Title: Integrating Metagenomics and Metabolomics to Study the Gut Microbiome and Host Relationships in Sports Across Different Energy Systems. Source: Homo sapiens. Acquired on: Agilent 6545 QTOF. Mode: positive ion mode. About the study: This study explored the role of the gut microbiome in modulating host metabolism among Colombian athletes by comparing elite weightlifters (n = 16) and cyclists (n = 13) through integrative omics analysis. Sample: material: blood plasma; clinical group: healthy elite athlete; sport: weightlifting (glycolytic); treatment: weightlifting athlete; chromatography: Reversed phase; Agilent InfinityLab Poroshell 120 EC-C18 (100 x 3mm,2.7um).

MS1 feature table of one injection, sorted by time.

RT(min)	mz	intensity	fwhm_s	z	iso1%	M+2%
17.93	126.967	1.8e3	10	-	-	-
17.93	745.676	1.7e3	7	-	-	-
17.95	59.931	5.6e3	20	-	-	-
17.95	79.939	2.2e3	24	-	-	-
17.95	73.930	2.0e3	21	-	-	-
17.95	792.667	1.9e3	9	-	-	-
17.95	836.671	1.8e3	8	-	-	-
17.95	873.496	1.8e3	7	-	-	-
17.95	699.544	1.5e3	12	-	-	-
17.95	339.163	1.4e3	13	-	-	-
17.97	250.863	7.5e3	11	-	-	-
17.97	252.858	5.3e3	11	-	-	-
17.97	813.042	2.8e3	18	2	100	-
17.97	485.359	2.7e3	23	-	-	-
17.97	100.967	2.5e3	25	-	-	-
17.97	254.855	2.3e3	7	-	-	-
17.97	504.346	2.2e3	22	-	-	-
17.97	494.713	2.1e3	8	-	-	-
17.97	1008.428	1.9e3	10	-	-	-
17.97	150.863	1.9e3	9	-	-	-
17.97	748.618	1.7e3	8	-	-	-
17.97	77.950	1.4e3	6	-	-	-
17.98	87.936	6.3e3	23	-	-	-
17.98	361.167	3.0e3	15	-	-	-
17.98	863.505	2.8e3	20	-	-	-
17.98	151.871	2.6e3	12	-	-	-
17.98	324.792	2.2e3	11	-	-	-
17.98	101.959	2.0e3	27	-	-	-
17.98	279.232	1.9e3	20	-	-	-
17.98	326.787	1.8e3	8	-	-	-
17.98	803.539	1.6e3	4	-	-	-
17.98	708.548	1.5e3	11	-	-	-
18.00	811.031	3.7e3	16	-	-	-
18.00	800.034	3.5e3	19	-	-	-
18.00	149.875	3.4e3	11	-	-	-
18.00	1034.429	2.8e3	10	1	63	-
18.00	924.489	2.5e3	38	-	-	-
18.00	100.976	2.4e3	18	-	-	-
18.00	575.504	2.2e3	18	-	-	-
18.00	506.362	2.1e3	18	-	-	-
